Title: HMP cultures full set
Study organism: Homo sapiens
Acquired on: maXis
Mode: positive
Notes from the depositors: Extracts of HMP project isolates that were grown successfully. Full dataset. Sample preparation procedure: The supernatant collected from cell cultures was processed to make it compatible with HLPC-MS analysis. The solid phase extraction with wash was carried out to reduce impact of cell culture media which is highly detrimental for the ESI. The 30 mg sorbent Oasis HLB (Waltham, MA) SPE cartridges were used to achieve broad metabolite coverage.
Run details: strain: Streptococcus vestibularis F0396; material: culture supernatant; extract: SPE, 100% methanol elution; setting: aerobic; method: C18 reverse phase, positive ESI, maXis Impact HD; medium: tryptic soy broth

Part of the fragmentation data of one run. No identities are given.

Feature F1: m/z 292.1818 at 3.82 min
120.0717:838 121.0741:84 127.1024:139 149.0516:44 166.0776:999 167.0814:126

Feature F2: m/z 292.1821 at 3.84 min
90.0453:45 93.0564:64 115.0667:57 120.0720:999 121.0746:47 127.1028:155 131.0375:53 148.0171:49 163.0662:62 164.9956:51 166.0773:967 167.0790:115 204.0058:68 216.1040:57 220.1624:66 233.1398:51 236.1186:49 263.1182:74 268.9518:45 271.0587:45 287.0598:74 290.2591:57

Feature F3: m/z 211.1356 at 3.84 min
86.0857:219 89.9526:56 93.0095:65 98.0501:79 111.0725:35 114.0692:23 120.0765:32 138.0951:46 138.1195:74 151.0726:49 153.0640:65 155.1430:86 167.1437:33 183.1418:61 187.0197:37 188.0913:42 192.1411:39 193.0601:35 211.1356:999

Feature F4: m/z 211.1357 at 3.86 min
86.0872:102 98.0511:123 137.0621:44 138.1144:146 143.9882:36 154.0602:17 172.9496:27 183.1439:49 192.1051:37 207.9849:39 211.1366:999

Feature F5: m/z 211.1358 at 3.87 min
86.0876:199 87.0882:92 97.0526:39 98.0495:117 134.0614:31 135.0694:33 138.1175:41 139.1152:47 143.9853:37 153.0556:39 154.0661:64 155.0682:70 155.1587:35 183.0847:35 183.1409:95 195.1180:37 195.1584:43 211.1357:999

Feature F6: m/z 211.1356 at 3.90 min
86.0853:120 98.0487:63 113.0971:22 114.0819:91 129.9716:22 144.0396:29 150.1067:35 153.0556:42 154.0662:68 175.1336:33 177.0000:37 183.1382:108 197.1174:40 201.0366:19 206.0576:26 211.1354:999

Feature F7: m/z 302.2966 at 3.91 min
84.0733:49 85.0911:50 88.0643:110 106.0795:56 113.0546:50 116.0603:31 135.0174:30 147.0564:33 181.0096:71 195.9842:35 199.8275:38 215.1100:30 234.9429:35 257.0452:37 258.2717:50 279.1409:30 281.0374:37 285.2834:56 286.9779:35 287.0599:31 290.9758:31 302.2943:999

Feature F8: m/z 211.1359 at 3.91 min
84.9475:38 86.0859:240 86.9343:23 114.0798:38 128.9723:39 150.1242:31 151.0326:26 153.0475:18 154.0658:69 155.1409:28 160.8913:26 183.1381:104 184.1487:44 198.0642:18 211.1358:999

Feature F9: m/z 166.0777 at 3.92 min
84.9500:436 104.9661:238 120.0694:999 120.9693:110 125.9923:84 135.0735:92 137.0956:136 139.1115:101 143.9896:150 153.0434:75 166.0765:189

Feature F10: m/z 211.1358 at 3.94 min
86.0864:181 98.0540:115 99.0548:70 113.0850:54 125.9799:50 138.1196:50 148.9540:50 149.0489:52 149.9356:36 152.0880:86 154.0630:36 156.1291:54 156.9988:45 166.1092:45 168.0669:54 168.9598:72 183.9416:45 185.0663:34 189.9862:66 192.9715:50 211.1347:999

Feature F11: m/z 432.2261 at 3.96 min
107.0750:107 119.0760:999 120.0802:120 135.0709:395 147.0559:82 281.1292:80 300.1007:131 415.2009:63

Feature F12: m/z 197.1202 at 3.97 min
98.0493:235 110.0495:73 124.1047:50 154.0664:120 154.9626:95 163.1381:78 167.0615:81 168.0446:53 169.1233:137 187.0643:106 195.1183:56 197.1207:999

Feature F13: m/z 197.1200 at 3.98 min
98.0459:45 100.0646:27 109.0662:72 115.9495:41 120.0553:43 146.0245:62 150.0510:35 154.0579:35 155.0697:78 167.0094:58 169.1258:107 186.0770:80 197.1207:999

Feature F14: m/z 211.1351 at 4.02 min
86.0512:54 86.0856:103 90.8932:20 98.0524:77 98.9683:24 109.0891:19 119.0776:31 125.0671:28 136.0675:34 140.1330:20 143.9864:25 153.0748:38 155.1417:33 156.1476:33 162.0010:30 168.9479:33 171.9835:18 183.1442:99 201.0163:21 211.1355:999

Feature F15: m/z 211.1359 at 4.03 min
86.0879:109 98.0496:95 99.0710:50 114.0854:39 127.0788:29 134.9632:70 138.1206:36 149.9297:36 151.1359:43 152.0612:36 174.9824:45 181.1308:41 183.0302:46 183.1439:111 188.0765:61 191.0191:32 211.1376:999

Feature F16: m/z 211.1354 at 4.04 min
86.0869:165 98.0512:80 115.9501:27 116.9774:28 138.1210:39 139.1231:58 155.1444:23 183.1431:113 187.0069:43 195.0719:31 195.1369:50 211.1354:999

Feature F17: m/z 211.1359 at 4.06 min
84.9470:42 86.0850:178 87.0798:32 98.0497:44 114.0829:41 130.0544:30 138.0876:23 138.1209:53 152.0322:33 152.0596:36 153.0612:22 154.0359:54 154.0632:64 155.1447:46 165.9729:37 172.9608:19 179.0446:46 182.9858:21 183.1411:130 194.1250:28 202.0447:22 211.1360:999

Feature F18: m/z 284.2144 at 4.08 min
86.0873:999 93.0465:115 97.0526:97 118.0563:74 132.0939:475 135.1115:74 153.1217:67 159.0500:97 219.0046:82 223.0823:111 224.0517:63 233.1200:67 240.2615:89 242.0104:97 242.1371:152 243.0509:41 262.0467:74 270.8209:78

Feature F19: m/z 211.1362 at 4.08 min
79.0437:38 86.0857:325 87.0857:29 97.9780:43 114.0822:48 115.0853:33 132.9792:49 138.1152:129 140.0308:29 140.1340:29 140.9552:32 143.1025:30 147.9823:42 154.0647:78 155.1493:29 166.0764:30 168.9352:32 183.1093:54 183.1417:27 195.0849:27 206.0229:38 211.1357:999

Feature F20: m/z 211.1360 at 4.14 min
86.0875:191 98.0513:112 99.0821:53 100.9785:35 110.0520:30 114.0894:72 138.1238:49 139.1339:33 141.0934:60 155.0706:33 156.0281:33 167.9978:53 173.0055:33 175.1392:35 183.1491:32 211.1343:999

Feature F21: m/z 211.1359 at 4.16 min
86.0844:162 98.0497:98 99.1065:46 114.0866:156 125.9738:64 130.9911:40 138.1210:88 154.0643:64 169.0599:26 182.1308:42 183.1431:144 187.0252:54 193.0646:56 209.1198:50 211.1364:999

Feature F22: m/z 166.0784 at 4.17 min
84.9489:652 120.0707:999 121.0697:83 124.0801:86 125.9745:65 126.9595:41 138.9811:83 140.1183:65 142.0069:62 143.9887:127 147.0821:50 149.0533:59 152.9442:92 161.9962:122 166.0805:184

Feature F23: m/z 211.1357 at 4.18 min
86.0870:155 98.0509:77 138.1171:68 140.1318:25 147.9972:41 152.0674:58 166.1147:87 171.0975:39 211.1348:999

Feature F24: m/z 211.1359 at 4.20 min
86.0870:91 96.9865:44 98.0485:141 99.0835:42 114.0435:59 114.0653:38 128.0140:55 138.1223:135 149.0056:78 154.0704:53 155.0708:70 155.1416:63 166.1199:40 182.0136:38 182.0322:74 183.1353:72 184.0133:72 185.9224:61 187.9894:68 189.0773:97 204.9936:108 211.1357:999

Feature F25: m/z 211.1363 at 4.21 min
86.0702:62 86.0866:147 98.0589:74 114.0837:43 138.1196:48 138.9862:52 143.9720:54 143.9880:46 154.0680:33 166.1130:27 169.0690:46 183.1396:132 184.1613:48 185.1477:60 211.1351:999

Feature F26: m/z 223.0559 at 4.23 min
85.9522:404 93.0597:574 119.0707:553 136.9976:298 164.9763:425 175.0012:340 177.0426:404 184.9659:489 190.9940:234 198.9498:659 208.1031:701 209.0025:999 209.0253:340 211.0078:808 211.1369:723 223.0573:638

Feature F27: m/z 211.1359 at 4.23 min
74.9272:63 76.9212:74 86.0882:177 93.0177:92 97.0941:58 98.0517:192 102.9595:66 113.0280:63 128.0604:58 131.9206:63 138.1238:55 151.0326:61 154.0610:61 156.1463:76 161.9941:82 168.9344:53 183.1354:84 194.1200:58 196.8941:47 211.1342:999

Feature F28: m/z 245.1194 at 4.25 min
116.0629:96 118.9118:73 120.0750:196 132.0694:123 153.0555:82 154.0638:210 167.1220:50 181.0887:91 191.1692:82 192.9910:137 201.1210:91 205.8681:91 217.1103:96 217.1296:82 226.2040:87 238.9965:119 242.9243:82 245.1188:999

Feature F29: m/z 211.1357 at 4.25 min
74.9204:36 86.0859:193 114.0820:82 123.1018:39 127.0768:37 136.1185:32 138.1205:90 152.1234:28 154.0591:43 156.0726:51 167.0169:49 168.0951:51 183.1440:123 189.0726:62 193.0763:36 194.1040:60 211.1358:999

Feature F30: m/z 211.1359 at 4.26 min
74.9211:70 81.0225:55 86.0850:149 98.0519:62 98.9747:57 114.0810:80 125.9779:60 126.0624:35 134.9861:52 138.1144:47 154.0657:104 166.1167:62 166.9012:47 167.0220:85 169.9545:47 182.9671:82 194.0749:40 211.1357:999

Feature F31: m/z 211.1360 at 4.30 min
86.0864:169 98.0506:95 112.0187:29 114.9262:17 130.9225:25 138.1186:31 141.0929:14 149.0061:18 154.0305:27 154.0674:38 155.1488:37 182.0909:22 182.1422:31 183.1420:12 184.1482:16 185.0395:29 185.1557:19 188.0746:26 198.0020:15 200.0441:26 209.1000:27 211.1355:999

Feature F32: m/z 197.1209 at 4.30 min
83.0742:34 84.9495:31 98.0487:26 115.9610:21 121.0936:37 124.0283:41 124.1005:25 135.0776:34 141.1294:28 154.0637:131 169.1273:159 172.9714:31 174.1256:31 176.0680:32 197.1197:999

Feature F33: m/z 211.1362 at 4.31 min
98.0483:118 98.9648:56 99.0544:49 113.0639:41 114.0803:47 130.9802:39 138.1206:134 145.9879:56 147.8449:33 154.0588:50 155.0695:45 164.9946:52 165.0724:39 167.0199:37 167.1099:41 183.1408:219 193.1559:43 205.0298:45 211.1350:999

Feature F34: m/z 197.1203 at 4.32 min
81.0239:33 90.9603:52 105.0660:30 120.9447:40 124.1046:42 141.1301:68 149.9244:45 152.0932:22 153.0502:27 154.0654:71 169.1237:113 171.9660:20 173.0797:69 174.9578:71 192.1393:40 197.1194:999

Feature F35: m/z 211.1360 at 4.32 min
86.0869:164 98.0509:77 109.0902:59 114.0837:54 127.0795:61 139.1225:61 141.0581:47 143.9957:61 147.0240:54 149.0346:75 154.0632:136 161.8968:63 167.0094:77 183.1510:84 186.8182:51 194.1113:35 211.1376:999

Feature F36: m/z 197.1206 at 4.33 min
84.9496:29 98.0481:26 100.0649:39 115.9445:14 125.9539:22 126.9852:29 139.9720:25 149.9637:20 150.9950:22 154.0643:73 155.0682:18 169.1325:107 170.0996:30 171.0440:18 173.0748:24 179.1060:21 197.1207:999

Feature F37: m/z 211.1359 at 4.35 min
86.0834:22 98.0493:35 99.0769:57 114.0805:65 122.0734:34 125.9780:39 131.0734:42 138.1179:100 140.1244:38 143.9902:24 153.0532:30 154.0594:34 164.9980:26 167.0338:49 167.1005:23 169.9600:26 183.1441:60 211.1367:999

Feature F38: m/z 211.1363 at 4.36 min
86.0858:165 96.0777:50 98.0477:90 98.0582:86 117.9870:65 138.1165:41 154.0654:106 155.1482:30 174.9842:57 178.9866:56 183.1388:56 184.1435:38 211.1362:999

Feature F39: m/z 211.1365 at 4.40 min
86.0864:177 98.0432:40 114.0822:55 149.9315:55 153.0549:107 154.0626:34 167.0476:40 170.9805:46 183.1394:107 211.1357:999

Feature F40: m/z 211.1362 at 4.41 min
86.0870:279 97.0642:66 109.0932:53 114.0681:44 114.0829:31 143.9880:33 149.0033:33 154.0640:55 156.0534:31 167.0804:58 176.9981:33 177.0316:33 186.8193:24 187.0064:42 209.1449:47 211.1364:999

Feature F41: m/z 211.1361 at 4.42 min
86.0859:78 98.0500:103 98.9770:40 99.0458:33 114.0821:103 127.0796:75 138.0823:35 141.0584:44 144.0188:49 146.8906:61 153.0559:26 154.0640:49 176.0057:63 179.1122:56 182.1349:37 183.1407:108 211.1388:999

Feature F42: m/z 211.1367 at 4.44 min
86.0883:325 87.0864:36 98.0508:105 100.9792:52 112.0084:52 153.0965:63 154.0720:46 166.1095:65 183.1458:44 186.0009:38 187.1172:52 211.1347:999

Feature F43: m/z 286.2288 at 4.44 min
86.0868:717 116.0612:86 132.0938:999 133.0896:41 153.1006:79 155.1340:52 189.9884:75 202.0544:70 211.1308:52 234.9384:71 240.2183:114 243.1075:77 244.1284:41 247.1301:45

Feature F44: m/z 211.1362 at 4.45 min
86.0867:260 98.0487:138 104.9962:48 115.0830:85 131.9209:35 138.1173:68 153.0578:53 155.0220:70 155.1451:48 183.1329:125 187.9968:60 206.0695:45 211.1368:999

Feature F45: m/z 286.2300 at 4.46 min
85.0928:69 86.0869:748 87.0878:66 95.0751:75 99.0495:51 132.0927:999 133.0975:100 135.1051:42 155.1372:122 176.0711:42 183.9979:41 240.0250:41 243.1295:66 255.9559:44

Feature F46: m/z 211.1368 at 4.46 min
84.9456:300 86.0882:787 111.0289:662 114.0796:262 125.9781:325 133.9986:237 138.1215:362 140.9192:225 154.0687:262 165.9894:175 180.9566:275 183.1444:999 189.0730:362 198.1240:300

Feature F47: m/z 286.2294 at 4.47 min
86.0866:999 87.0873:81 110.0606:310 116.0506:97 132.0620:69 132.0914:592 132.9707:81 155.1596:113 159.0014:44 160.9873:75 161.0954:106 181.0581:78 181.0879:91 219.9555:103 223.1485:69 235.0044:66 243.9819:41 251.1393:75 252.8820:116 263.0814:69 279.0226:44

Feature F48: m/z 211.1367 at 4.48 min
86.0461:56 86.0859:95 97.9839:43 98.0480:54 114.0841:34 115.0475:45 118.9934:32 129.9722:41 138.1207:61 152.9279:31 154.0651:101 167.0524:41 172.0042:67 180.9411:59 183.1437:77 184.1104:40 185.0651:43 194.1056:43 211.1361:999

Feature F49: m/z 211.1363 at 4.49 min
86.0877:187 98.0544:35 114.0833:118 125.9988:32 126.0496:28 131.9194:46 135.9662:29 138.1225:20 153.0465:20 153.0624:42 155.0132:35 166.0948:20 166.1155:28 169.0665:17 207.9159:46 211.1352:999

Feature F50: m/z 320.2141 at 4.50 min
85.0911:124 95.0794:64 120.0718:713 121.0770:54 131.0421:78 155.1352:79 166.0774:999 317.0792:62

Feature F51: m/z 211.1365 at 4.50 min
86.0865:79 86.9428:28 98.0505:44 100.9838:55 114.0905:44 127.0748:27 153.0647:23 154.0724:91 166.0007:28 167.1193:15 171.9594:32 183.1424:105 187.9790:52 191.0428:25 211.1369:999

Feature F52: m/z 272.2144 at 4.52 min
90.0442:999 106.0778:130 159.9642:108 171.1027:86 191.0844:130 211.1362:157 222.0577:127 228.9708:112 233.1152:67 237.0194:89 248.1177:78 251.0873:183 253.0979:78 269.1189:63 272.2160:78

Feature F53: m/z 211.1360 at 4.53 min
86.0878:169 98.0481:87 99.9817:66 107.0747:40 114.0801:45 114.0945:63 138.1125:69 139.1158:45 154.0710:127 188.9963:58 211.1365:999

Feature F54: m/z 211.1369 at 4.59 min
86.0877:143 95.0784:24 98.0494:71 112.0191:40 122.0726:21 125.0633:33 125.9794:23 137.0679:26 138.1218:40 141.0911:20 143.9904:22 151.0264:24 152.1008:30 154.0689:56 155.1472:56 176.0244:21 183.1456:36 186.9477:21 193.0974:22 196.0560:19 209.1259:34 211.1367:999

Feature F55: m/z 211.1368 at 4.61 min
81.0580:41 84.9517:48 86.0863:138 87.0884:33 98.0507:182 114.0853:29 115.0714:29 122.0006:43 129.9361:48 139.1138:28 145.9920:28 147.9450:51 154.0611:63 156.9872:57 167.1497:35 183.1142:27 188.0743:37 194.0982:32 199.0766:27 200.0956:39 204.8744:27 211.1363:999

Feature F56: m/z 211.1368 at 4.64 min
84.9520:32 86.0517:38 86.0870:175 91.0458:48 95.0794:38 105.0249:27 112.0189:43 114.0776:45 122.0218:22 138.1176:54 140.1344:38 168.9434:25 169.0676:30 171.0923:30 183.1425:171 186.9817:27 194.0885:22 195.1137:26 209.1214:56 211.1357:999

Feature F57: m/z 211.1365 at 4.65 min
84.9498:118 86.0840:166 98.0522:207 114.0798:62 153.0607:62 154.0681:99 156.1518:54 167.0073:39 183.1421:256 211.1366:999

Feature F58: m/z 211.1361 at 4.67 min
86.0869:174 97.0597:28 99.0536:28 105.0265:24 107.0771:27 114.0836:29 120.9698:37 130.9938:28 140.0582:25 152.0640:23 153.0554:39 154.0646:44 166.0747:13 168.1211:18 183.1425:19 184.1426:36 200.0225:26 211.1369:999

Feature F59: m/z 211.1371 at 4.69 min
86.0872:152 87.0898:25 98.0509:50 114.0827:42 132.0349:24 138.0462:31 148.9344:26 149.9301:20 154.0680:17 156.1277:28 183.1515:19 189.0759:22 194.1026:18 211.1358:999

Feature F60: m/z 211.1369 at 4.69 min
86.0864:162 98.0487:43 114.0822:53 115.9453:51 133.0215:26 138.1178:40 139.0781:32 154.0508:27 160.9659:37 162.9758:27 171.0442:15 183.1410:153 186.0014:30 187.1441:30 193.0078:26 194.1157:21 200.0877:27 204.0451:24 204.8399:32 211.1356:999
